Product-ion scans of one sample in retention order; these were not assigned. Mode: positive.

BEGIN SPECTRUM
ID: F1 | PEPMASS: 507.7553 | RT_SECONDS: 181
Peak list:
  286.1375 = 100
  195.0858 = 66
  116.0695 = 44
  353.2203 = 43
  507.7500 = 41
  383.1923 = 38
  438.2309 = 34
  440.2163 = 31
  287.1386 = 30
  274.1478 = 29
END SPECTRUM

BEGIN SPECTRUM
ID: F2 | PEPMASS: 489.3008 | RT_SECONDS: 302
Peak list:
  489.3030 = 100
  470.2870 = 40
  413.2673 = 35
  471.2892 = 22
  452.2748 = 20
  133.1090 = 17
  229.1906 = 16
  318.2051 = 14
  139.0660 = 14
  257.1070 = 13
END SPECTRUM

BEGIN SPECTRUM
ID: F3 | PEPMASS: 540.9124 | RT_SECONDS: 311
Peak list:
  354.9464 = 100
  381.0318 = 63
  352.9471 = 62
  379.0334 = 42
  540.9111 = 31
  152.9983 = 29
  202.9510 = 25
  380.0385 = 22
  538.9139 = 22
  210.0666 = 22
END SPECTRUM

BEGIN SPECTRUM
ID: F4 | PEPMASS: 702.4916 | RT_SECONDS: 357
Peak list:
  288.2882 = 100
  437.2102 = 13
  423.1802 = 10
  289.2910 = 10
  286.1325 = 10
  290.2921 = 10
  184.0759 = 10
  352.1221 = 8
  306.0263 = 7
  552.7354 = 7
END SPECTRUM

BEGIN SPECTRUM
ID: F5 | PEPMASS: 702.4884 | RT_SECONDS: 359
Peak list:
  288.2876 = 100
  289.2925 = 35
  282.1384 = 12
  358.8683 = 10
  420.7832 = 10
  309.0521 = 10
  388.0776 = 10
  564.7310 = 10
  488.9712 = 10
  184.0725 = 9
END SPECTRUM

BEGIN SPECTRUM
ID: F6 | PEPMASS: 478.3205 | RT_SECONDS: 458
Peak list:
  478.3185 = 100
  331.1932 = 15
  233.1989 = 14
  219.0292 = 14
  164.9251 = 13
  274.0281 = 12
  237.1098 = 11
  287.2070 = 11
  184.0744 = 11
  187.1557 = 11
END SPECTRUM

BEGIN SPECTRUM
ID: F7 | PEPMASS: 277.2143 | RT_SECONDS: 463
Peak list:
  149.0223 = 100
  121.0289 = 30
  136.1257 = 15
  143.0883 = 13
  125.0607 = 12
  150.0291 = 12
  191.0891 = 10
  204.0831 = 10
  147.0781 = 10
  161.1001 = 10
END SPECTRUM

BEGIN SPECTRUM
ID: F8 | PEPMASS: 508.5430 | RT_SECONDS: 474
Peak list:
  508.5427 = 100
  289.1768 = 23
  209.1115 = 19
  280.2351 = 19
  259.9770 = 18
  469.3308 = 16
  133.0974 = 16
  369.3383 = 16
  254.2841 = 14
  235.1480 = 14
END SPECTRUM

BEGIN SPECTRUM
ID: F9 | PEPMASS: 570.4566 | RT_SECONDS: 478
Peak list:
  133.0854 = 100
  89.0573 = 42
  371.2257 = 36
  291.2307 = 32
  177.1092 = 27
  327.2071 = 20
  179.1654 = 18
  294.2079 = 17
  265.1658 = 16
  135.0884 = 15
END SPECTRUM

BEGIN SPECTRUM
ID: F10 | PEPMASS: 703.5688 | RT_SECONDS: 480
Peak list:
  184.0718 = 100
  425.2173 = 16
  377.3330 = 14
  185.0770 = 12
  390.2655 = 10
  377.2712 = 10
  95.0819 = 10
  355.2920 = 9
  298.0082 = 9
  163.1093 = 9
END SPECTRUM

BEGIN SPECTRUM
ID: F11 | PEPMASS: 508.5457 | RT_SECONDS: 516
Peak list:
  508.5449 = 100
  256.2604 = 8
  284.2897 = 8
  257.2679 = 7
  335.1153 = 6
  227.9558 = 5
  270.2536 = 5
  95.0842 = 4
  150.1341 = 4
  163.1480 = 4
END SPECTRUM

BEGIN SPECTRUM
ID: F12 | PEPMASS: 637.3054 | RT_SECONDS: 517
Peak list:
  581.2422 = 100
  637.3062 = 54
  525.1808 = 49
  582.2450 = 37
  337.0259 = 28
  393.0853 = 26
  583.2463 = 23
  495.4021 = 18
  394.0868 = 18
  147.1155 = 16
END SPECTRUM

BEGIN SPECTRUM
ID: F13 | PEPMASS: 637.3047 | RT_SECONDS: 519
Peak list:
  525.1790 = 100
  581.2421 = 98
  637.2989 = 93
  393.0857 = 92
  582.2408 = 84
  337.0217 = 58
  526.1875 = 35
  583.2542 = 29
  161.1301 = 26
  394.0895 = 19
END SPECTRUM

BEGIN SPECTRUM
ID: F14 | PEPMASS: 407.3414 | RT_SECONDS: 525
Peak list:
  407.3419 = 100
  184.0724 = 13
  264.2716 = 11
  97.0282 = 9
  182.0812 = 8
  99.0041 = 8
  242.8891 = 8
  234.1522 = 8
  333.2765 = 7
  259.1986 = 7
END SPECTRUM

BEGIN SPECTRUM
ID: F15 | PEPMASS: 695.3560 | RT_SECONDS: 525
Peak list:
  581.2449 = 100
  637.3033 = 61
  659.2834 = 53
  638.3062 = 43
  184.0751 = 42
  582.2581 = 33
  372.2879 = 27
  147.1165 = 26
  339.2022 = 21
  393.0862 = 19
END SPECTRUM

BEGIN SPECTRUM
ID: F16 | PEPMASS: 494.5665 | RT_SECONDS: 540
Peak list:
  494.5657 = 100
  284.2628 = 33
  283.2655 = 22
  111.0682 = 15
  111.0912 = 15
  127.1254 = 15
  286.3042 = 15
  129.1370 = 14
  492.2607 = 14
  237.1429 = 14
END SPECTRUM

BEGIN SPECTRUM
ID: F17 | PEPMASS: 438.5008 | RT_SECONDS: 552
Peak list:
  438.4994 = 100
  217.1909 = 18
  138.0808 = 14
  85.0751 = 12
  121.0977 = 12
  133.0997 = 12
  348.1868 = 10
  326.2835 = 10
  239.1705 = 9
  123.1217 = 9
END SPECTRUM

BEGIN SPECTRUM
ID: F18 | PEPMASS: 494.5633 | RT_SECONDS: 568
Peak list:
  494.5619 = 100
  109.0970 = 12
  254.2647 = 9
  123.1134 = 9
  258.2774 = 8
  99.1187 = 7
  172.1132 = 7
  268.2995 = 7
  270.2491 = 7
  479.2609 = 7
END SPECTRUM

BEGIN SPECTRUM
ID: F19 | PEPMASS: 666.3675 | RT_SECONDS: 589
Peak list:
  621.3120 = 100
  622.3129 = 47
  509.1835 = 36
  565.2497 = 27
  335.1774 = 26
  271.2039 = 20
  223.0529 = 20
  510.1874 = 15
  623.3148 = 13
  566.2537 = 13
END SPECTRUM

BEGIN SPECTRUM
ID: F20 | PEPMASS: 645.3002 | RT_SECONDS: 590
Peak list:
  643.2917 = 100
  645.3047 = 13
  264.2706 = 4
  643.3902 = 3
  387.8433 = 3
  231.1721 = 2
  85.0661 = 2
  641.5529 = 2
END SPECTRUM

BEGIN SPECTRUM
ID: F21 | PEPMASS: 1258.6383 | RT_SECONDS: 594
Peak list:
  621.3109 = 100
  622.3152 = 42
  643.2944 = 20
  623.3169 = 10
  638.3392 = 7
  566.2560 = 4
  565.2500 = 4
  644.2971 = 3
  639.3355 = 3
  639.4930 = 3
END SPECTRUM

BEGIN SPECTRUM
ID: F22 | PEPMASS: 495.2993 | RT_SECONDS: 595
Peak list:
  495.2981 = 100
  271.3160 = 14
  363.1923 = 13
  493.5515 = 10
  132.0994 = 9
  316.0986 = 9
  492.3399 = 9
  478.5288 = 9
  121.0606 = 8
  226.2059 = 8
END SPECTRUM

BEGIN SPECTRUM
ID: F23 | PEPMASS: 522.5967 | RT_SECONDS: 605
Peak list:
  522.5984 = 100
  520.5688 = 26
  268.2976 = 19
  101.0702 = 19
  240.2731 = 16
  139.0875 = 15
  282.3132 = 15
  155.1416 = 13
  303.2760 = 12
  377.3269 = 12
END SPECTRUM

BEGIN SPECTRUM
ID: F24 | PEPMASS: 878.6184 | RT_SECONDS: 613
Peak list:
  536.5032 = 100
  264.2698 = 60
  577.5189 = 59
  578.5347 = 49
  698.5627 = 45
  537.5092 = 44
  519.4986 = 43
  518.4947 = 41
  184.0723 = 33
  283.9977 = 32
END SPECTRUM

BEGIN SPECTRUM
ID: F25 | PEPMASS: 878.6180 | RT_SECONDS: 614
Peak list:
  536.5012 = 100
  518.4921 = 73
  264.2669 = 64
  577.5123 = 56
  537.5071 = 53
  860.6152 = 42
  285.0038 = 35
  184.0738 = 35
  284.0018 = 33
  520.5087 = 29
END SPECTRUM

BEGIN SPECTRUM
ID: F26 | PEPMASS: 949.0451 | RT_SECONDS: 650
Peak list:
  663.6555 = 100
  607.5767 = 67
  664.6586 = 52
  608.5831 = 31
  289.2693 = 27
  685.6451 = 22
  665.6702 = 17
  166.1478 = 16
  551.5005 = 14
  290.2550 = 13
END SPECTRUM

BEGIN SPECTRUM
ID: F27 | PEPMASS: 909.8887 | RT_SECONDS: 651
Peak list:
  247.2424 = 100
  124.1226 = 50
  248.2448 = 27
  246.2095 = 18
  908.0385 = 14
  245.2214 = 14
  603.7208 = 13
  244.1912 = 12
  244.2738 = 12
  251.2315 = 12
END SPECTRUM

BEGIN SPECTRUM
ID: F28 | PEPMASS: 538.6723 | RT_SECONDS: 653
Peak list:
  538.6738 = 100
  536.6497 = 26
  283.3171 = 25
  535.4039 = 24
  281.3362 = 23
  282.3196 = 20
  100.0548 = 17
  101.0835 = 17
  264.3077 = 15
  333.3527 = 15
END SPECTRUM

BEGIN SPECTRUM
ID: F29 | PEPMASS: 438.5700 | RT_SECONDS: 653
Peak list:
  151.1745 = 100
  394.4494 = 92
  101.0835 = 87
  105.0880 = 83
  378.4044 = 83
  83.0704 = 81
  213.8739 = 81
  133.1066 = 77
  319.7490 = 77
  109.0892 = 75
END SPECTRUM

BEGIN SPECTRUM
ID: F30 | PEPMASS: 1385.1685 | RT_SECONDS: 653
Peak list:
  721.6171 = 100
  722.6195 = 56
  723.6272 = 12
  698.6551 = 6
  700.6619 = 5
  699.6636 = 5
  761.7054 = 4
  720.6474 = 4
  536.5890 = 4
  453.3784 = 3
END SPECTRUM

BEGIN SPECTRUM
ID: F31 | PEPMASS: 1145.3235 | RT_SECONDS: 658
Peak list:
  482.6763 = 100
  483.6813 = 39
  481.6987 = 27
  480.6953 = 23
  663.6539 = 12
  758.7953 = 12
  780.7922 = 9
  487.5657 = 9
  664.6593 = 7
  484.6904 = 7
END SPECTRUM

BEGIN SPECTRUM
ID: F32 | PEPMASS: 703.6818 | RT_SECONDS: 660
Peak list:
  184.1006 = 100
  551.4095 = 27
  607.4838 = 26
  663.5540 = 25
  701.5161 = 15
  185.1082 = 12
  325.3221 = 11
  186.1060 = 11
  563.5898 = 9
  104.1209 = 9
END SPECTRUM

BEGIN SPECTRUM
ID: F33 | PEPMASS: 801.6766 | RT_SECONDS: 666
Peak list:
  184.0717 = 100
  661.6112 = 24
  185.0759 = 14
  522.5844 = 13
  785.5768 = 12
  798.5336 = 11
  758.4960 = 11
  264.2633 = 11
  125.0027 = 10
  303.2297 = 10
END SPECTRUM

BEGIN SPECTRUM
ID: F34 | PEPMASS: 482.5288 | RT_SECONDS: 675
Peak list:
  482.5276 = 100
  480.5518 = 31
  254.2833 = 26
  464.5173 = 13
  258.2786 = 10
  282.3138 = 8
  255.2853 = 7
  465.5166 = 6
  286.3060 = 5
  287.3139 = 4
END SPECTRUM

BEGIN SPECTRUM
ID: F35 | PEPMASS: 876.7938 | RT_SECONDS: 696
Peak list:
  577.5153 = 100
  603.5321 = 75
  578.5191 = 58
  575.4961 = 39
  426.4688 = 24
  267.2734 = 23
  489.4225 = 23
  601.5106 = 23
  239.2323 = 22
  604.5325 = 22
END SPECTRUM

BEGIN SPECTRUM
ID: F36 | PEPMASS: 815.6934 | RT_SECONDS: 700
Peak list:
  184.0727 = 100
  264.2686 = 15
  638.6100 = 13
  185.0777 = 12
  815.6952 = 8
  616.6044 = 8
  634.6146 = 7
  617.6096 = 6
  104.1048 = 6
  760.5857 = 6
END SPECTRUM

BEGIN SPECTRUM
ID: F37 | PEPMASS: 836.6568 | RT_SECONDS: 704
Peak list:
  836.6649 = 100
  184.0732 = 71
  642.6138 = 32
  264.2688 = 24
  780.5446 = 17
  779.6333 = 17
  282.2733 = 13
  778.6027 = 13
  630.6125 = 13
  227.2039 = 13
END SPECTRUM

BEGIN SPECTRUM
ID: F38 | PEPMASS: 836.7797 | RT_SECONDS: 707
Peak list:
  836.7765 = 100
  184.1000 = 66
  185.1007 = 17
  834.7642 = 16
  264.3044 = 15
  778.7313 = 12
  832.8068 = 11
  577.6015 = 11
  660.7341 = 10
  154.1579 = 9
END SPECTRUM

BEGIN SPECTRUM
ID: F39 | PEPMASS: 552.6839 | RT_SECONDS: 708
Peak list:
  550.7084 = 100
  254.3221 = 42
  268.3381 = 25
  255.3206 = 23
  270.3197 = 22
  270.0702 = 20
  113.0796 = 18
  521.6483 = 16
  171.2218 = 16
  162.0737 = 15
END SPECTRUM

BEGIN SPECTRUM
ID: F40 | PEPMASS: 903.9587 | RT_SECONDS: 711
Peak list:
  452.4846 = 100
  453.4865 = 44
  836.6592 = 11
  454.4976 = 11
  455.5016 = 10
  602.5197 = 10
  284.0037 = 10
  121.0983 = 8
  604.5372 = 8
  631.4797 = 8
END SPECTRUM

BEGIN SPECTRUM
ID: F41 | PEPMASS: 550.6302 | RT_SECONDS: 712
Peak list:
  550.6321 = 100
  282.3172 = 29
  464.5168 = 29
  264.2697 = 28
  284.2945 = 27
  254.2864 = 27
  101.0699 = 21
  268.3012 = 20
  265.2750 = 17
  269.3010 = 17
END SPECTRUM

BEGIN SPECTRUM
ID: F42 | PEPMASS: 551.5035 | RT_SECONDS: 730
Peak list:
  264.2672 = 100
  252.2689 = 26
  282.2808 = 17
  518.4905 = 13
  270.2826 = 10
  282.3175 = 10
  123.1143 = 8
  265.2714 = 8
  119.0872 = 7
  254.2810 = 7
END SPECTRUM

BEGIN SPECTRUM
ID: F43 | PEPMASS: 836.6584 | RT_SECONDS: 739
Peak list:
  836.6602 = 100
  184.0726 = 42
  480.5237 = 11
  185.0754 = 10
  654.6140 = 9
  778.6183 = 9
  153.1161 = 7
  511.5640 = 7
  346.9773 = 6
  446.2499 = 6
END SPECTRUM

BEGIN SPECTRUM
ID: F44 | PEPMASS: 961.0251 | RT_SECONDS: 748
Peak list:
  480.5163 = 100
  481.5190 = 47
  482.5266 = 14
  602.5792 = 3
  339.2915 = 2
  483.5278 = 2
  510.5520 = 2
  620.6011 = 2
END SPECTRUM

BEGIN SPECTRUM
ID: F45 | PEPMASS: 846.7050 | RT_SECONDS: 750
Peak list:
  684.6524 = 100
  666.6457 = 97
  184.0717 = 52
  668.6392 = 51
  667.6460 = 41
  480.5125 = 40
  843.8501 = 33
  685.6542 = 31
  510.5678 = 27
  782.5669 = 25
END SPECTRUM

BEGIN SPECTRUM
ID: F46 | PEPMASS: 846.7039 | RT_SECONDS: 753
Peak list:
  684.6554 = 100
  666.6409 = 78
  184.0736 = 52
  282.2797 = 31
  685.6520 = 25
  480.5143 = 23
  667.6469 = 20
  648.6310 = 17
  686.6498 = 17
  283.2816 = 17
END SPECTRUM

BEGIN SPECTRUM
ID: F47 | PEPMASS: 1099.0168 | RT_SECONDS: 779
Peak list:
  560.5023 = 100
  561.5052 = 44
  562.5102 = 12
  520.5026 = 6
  520.5461 = 5
  511.8190 = 5
  239.9931 = 4
  502.4927 = 4
  480.5529 = 4
  561.0588 = 4
END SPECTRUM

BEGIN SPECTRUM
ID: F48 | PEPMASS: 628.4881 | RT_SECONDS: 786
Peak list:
  560.4992 = 100
  264.2736 = 25
  561.5025 = 24
  560.5587 = 15
  255.2232 = 14
  265.2761 = 13
  89.0629 = 13
  425.9202 = 12
  124.0843 = 11
  561.4621 = 11
END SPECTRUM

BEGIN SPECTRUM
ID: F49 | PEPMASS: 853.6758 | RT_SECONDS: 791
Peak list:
  577.5201 = 100
  853.6661 = 73
  184.0726 = 37
  794.5971 = 36
  782.5665 = 35
  575.5046 = 35
  795.6030 = 31
  783.5664 = 29
  851.6717 = 27
  283.0175 = 26
END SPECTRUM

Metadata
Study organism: Pseudomonas aeruginosa group
MS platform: maXis
Setting: pH 6.5
Material: sputum culture in artificial CF medium
Study: WinCF pH Experiments
Repository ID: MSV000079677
